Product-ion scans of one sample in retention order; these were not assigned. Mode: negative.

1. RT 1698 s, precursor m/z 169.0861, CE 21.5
vs (> 60 %): m/z 125.0958
s (25–60 %): m/z 169.0860
m (5–25 %): m/z 77.0222 / 125.0598

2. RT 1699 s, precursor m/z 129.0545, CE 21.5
vs (> 60 %): m/z 61.9867 / 85.0280
s (25–60 %): m/z 129.0547

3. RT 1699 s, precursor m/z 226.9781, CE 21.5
vs (> 60 %): m/z 112.9842
m (5–25 %): m/z 68.9942

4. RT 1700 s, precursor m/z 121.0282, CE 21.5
vs (> 60 %): m/z 121.0282
w (≤ 5 %): m/z 80.9127 / 94.0282

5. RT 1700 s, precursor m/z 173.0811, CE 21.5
vs (> 60 %): m/z 173.0810
s (25–60 %): m/z 111.0801 / 129.8778
m (5–25 %): m/z 61.9869 / 112.9837

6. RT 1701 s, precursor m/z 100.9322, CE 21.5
vs (> 60 %): m/z 100.9322
w (≤ 5 %): m/z 51.0579 / 79.9609

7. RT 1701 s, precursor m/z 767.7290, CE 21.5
vs (> 60 %): m/z 767.7292
w (≤ 5 %): m/z 115.9804 / 426.7112 / 543.7765 / 629.7482 / 722.1258 / 723.7391

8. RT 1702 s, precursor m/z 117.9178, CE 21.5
vs (> 60 %): m/z 99.9243
s (25–60 %): m/z 117.9177
m (5–25 %): m/z 100.9244
w (≤ 5 %): m/z 95.0246 / 101.9230

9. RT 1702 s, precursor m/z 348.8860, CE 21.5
vs (> 60 %): m/z 212.9103
m (5–25 %): m/z 71.1583 / 71.1622
w (≤ 5 %): m/z 68.9685 / 99.7959 / 106.5283 / 153.1251 / 185.5320

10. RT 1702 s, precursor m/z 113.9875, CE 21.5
vs (> 60 %): m/z 68.9943 / 69.9976
m (5–25 %): m/z 113.9876
w (≤ 5 %): m/z 59.0487 / 96.9735 / 97.9297

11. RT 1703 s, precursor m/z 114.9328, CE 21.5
vs (> 60 %): m/z 114.9327
s (25–60 %): m/z 68.9943
m (5–25 %): m/z 97.9299 / 99.9243

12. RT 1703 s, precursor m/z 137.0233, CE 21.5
vs (> 60 %): m/z 93.0329 / 93.0443 / 137.0230
m (5–25 %): m/z 96.0099

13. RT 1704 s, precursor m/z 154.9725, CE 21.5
vs (> 60 %): m/z 112.9842
m (5–25 %): m/z 58.9900 / 60.9856 / 68.9942
w (≤ 5 %): m/z 70.9805 / 101.0371 / 154.9729

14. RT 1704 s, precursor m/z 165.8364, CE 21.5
vs (> 60 %): m/z 165.8363
m (5–25 %): m/z 70.8550
w (≤ 5 %): m/z 50.7509 / 53.6474 / 54.3227 / 62.5347 / 71.3580 / 73.5316 / 80.2910 / 81.6879 / 87.6870 / 89.1718 / 89.5142 / 122.5985 / 150.4480

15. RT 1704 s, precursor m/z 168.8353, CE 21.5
vs (> 60 %): m/z 125.0959 / 168.8353
m (5–25 %): m/z 71.0488 / 81.0060
w (≤ 5 %): m/z 58.0591 / 63.9174 / 125.0592

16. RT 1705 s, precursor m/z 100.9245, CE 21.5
vs (> 60 %): m/z 100.9246
w (≤ 5 %): m/z 85.9269

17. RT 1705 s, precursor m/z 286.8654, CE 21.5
vs (> 60 %): m/z 254.8753
m (5–25 %): m/z 70.9456 / 70.9499 / 112.9841 / 160.8875 / 286.8644
w (≤ 5 %): m/z 101.0588 / 240.0390

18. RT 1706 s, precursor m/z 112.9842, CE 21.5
vs (> 60 %): m/z 68.9942
m (5–25 %): m/z 112.9843

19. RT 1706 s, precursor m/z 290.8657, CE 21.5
vs (> 60 %): m/z 258.8758
m (5–25 %): m/z 164.8882
w (≤ 5 %): m/z 112.9842 / 258.8476 / 290.8652

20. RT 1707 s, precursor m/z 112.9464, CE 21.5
vs (> 60 %): m/z 68.9942
w (≤ 5 %): m/z 59.0487

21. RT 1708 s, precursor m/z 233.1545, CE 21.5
vs (> 60 %): m/z 233.1544
m (5–25 %): m/z 112.9841 / 138.9989 / 188.9423
w (≤ 5 %): m/z 83.0489 / 136.9860 / 200.9397 / 201.8794 / 201.9402

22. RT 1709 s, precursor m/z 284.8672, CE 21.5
vs (> 60 %): m/z 252.8770
m (5–25 %): m/z 112.9842 / 158.8894
w (≤ 5 %): m/z 131.9496 / 284.8674

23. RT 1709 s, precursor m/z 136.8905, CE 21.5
vs (> 60 %): m/z 136.8905
m (5–25 %): m/z 71.1039 / 93.0331 / 93.0442

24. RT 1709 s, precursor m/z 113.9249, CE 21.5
vs (> 60 %): m/z 68.9942 / 69.9976
s (25–60 %): m/z 113.9249
m (5–25 %): m/z 59.0486
w (≤ 5 %): m/z 57.0330 / 97.9296

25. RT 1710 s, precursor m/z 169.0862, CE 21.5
vs (> 60 %): m/z 69.9545 / 125.0959
s (25–60 %): m/z 169.0861
m (5–25 %): m/z 53.9124 / 69.9504 / 71.0487 / 103.9196 / 150.8494

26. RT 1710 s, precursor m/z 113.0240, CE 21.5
vs (> 60 %): m/z 68.9942

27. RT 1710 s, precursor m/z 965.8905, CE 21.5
vs (> 60 %): m/z 965.8914
w (≤ 5 %): m/z 74.0577 / 117.9850 / 154.1610 / 437.8635 / 449.7055 / 548.0934 / 567.6799 / 801.2039 / 921.9055 / 937.6861

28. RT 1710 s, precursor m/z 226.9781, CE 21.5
vs (> 60 %): m/z 112.9842
m (5–25 %): m/z 68.9942

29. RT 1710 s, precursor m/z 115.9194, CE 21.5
vs (> 60 %): m/z 115.9194
m (5–25 %): m/z 99.9243

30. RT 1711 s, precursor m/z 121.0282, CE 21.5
vs (> 60 %): m/z 121.0282
m (5–25 %): m/z 70.4221 / 70.4264
w (≤ 5 %): m/z 63.6985 / 66.2167 / 72.4336 / 94.6541 / 112.8525

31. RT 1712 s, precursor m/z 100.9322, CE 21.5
vs (> 60 %): m/z 100.9321
w (≤ 5 %): m/z 55.0776

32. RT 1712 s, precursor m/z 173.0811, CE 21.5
vs (> 60 %): m/z 173.0810
s (25–60 %): m/z 111.0800
m (5–25 %): m/z 53.0069 / 59.0120 / 61.9866 / 78.9531 / 112.9839 / 129.8779 / 169.0231

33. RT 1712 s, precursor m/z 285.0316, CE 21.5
vs (> 60 %): m/z 252.8769
s (25–60 %): m/z 112.9842
m (5–25 %): m/z 158.8893
w (≤ 5 %): m/z 60.0562 / 198.1245 / 252.9033

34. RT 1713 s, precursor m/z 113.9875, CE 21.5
vs (> 60 %): m/z 68.9943 / 69.9976
m (5–25 %): m/z 59.0487 / 97.9300 / 113.9875
w (≤ 5 %): m/z 57.0330

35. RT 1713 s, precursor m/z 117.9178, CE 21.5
vs (> 60 %): m/z 99.9243
m (5–25 %): m/z 100.9245
w (≤ 5 %): m/z 111.8491

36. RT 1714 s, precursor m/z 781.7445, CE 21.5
vs (> 60 %): m/z 781.7444
m (5–25 %): m/z 86.8632
w (≤ 5 %): m/z 193.9352 / 203.8929 / 217.9163 / 304.7240 / 350.8571 / 381.7097 / 737.7517 / 742.8256

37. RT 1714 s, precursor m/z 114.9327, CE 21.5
vs (> 60 %): m/z 68.9942 / 114.9327
s (25–60 %): m/z 99.9243
m (5–25 %): m/z 97.9298
w (≤ 5 %): m/z 52.9987 / 112.9760

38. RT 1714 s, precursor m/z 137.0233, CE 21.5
vs (> 60 %): m/z 93.0331 / 137.0231
s (25–60 %): m/z 93.0441
m (5–25 %): m/z 84.0003

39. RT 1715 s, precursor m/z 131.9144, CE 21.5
vs (> 60 %): m/z 69.3507 / 115.9194
m (5–25 %): m/z 97.2653 / 99.9244 / 100.9322

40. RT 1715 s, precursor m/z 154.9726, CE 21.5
vs (> 60 %): m/z 112.9842
m (5–25 %): m/z 58.9899 / 60.9856 / 68.9943
w (≤ 5 %): m/z 101.0370 / 154.9725

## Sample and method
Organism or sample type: Solanum lycopersicum
Acquired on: Thermo Q Exactive Plus Orbitrap
Sample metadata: method: C30 reversed phase, negative mode; material: roots; treatment: hypoxia (48 h waterlogging); extract: isopropanol/chloroform/methanol lipid extraction; strain: Moneymaker; chromatography: Reversed phase; Thermo Accucore C30 (150 x 2.1mm,2.6um)
Study: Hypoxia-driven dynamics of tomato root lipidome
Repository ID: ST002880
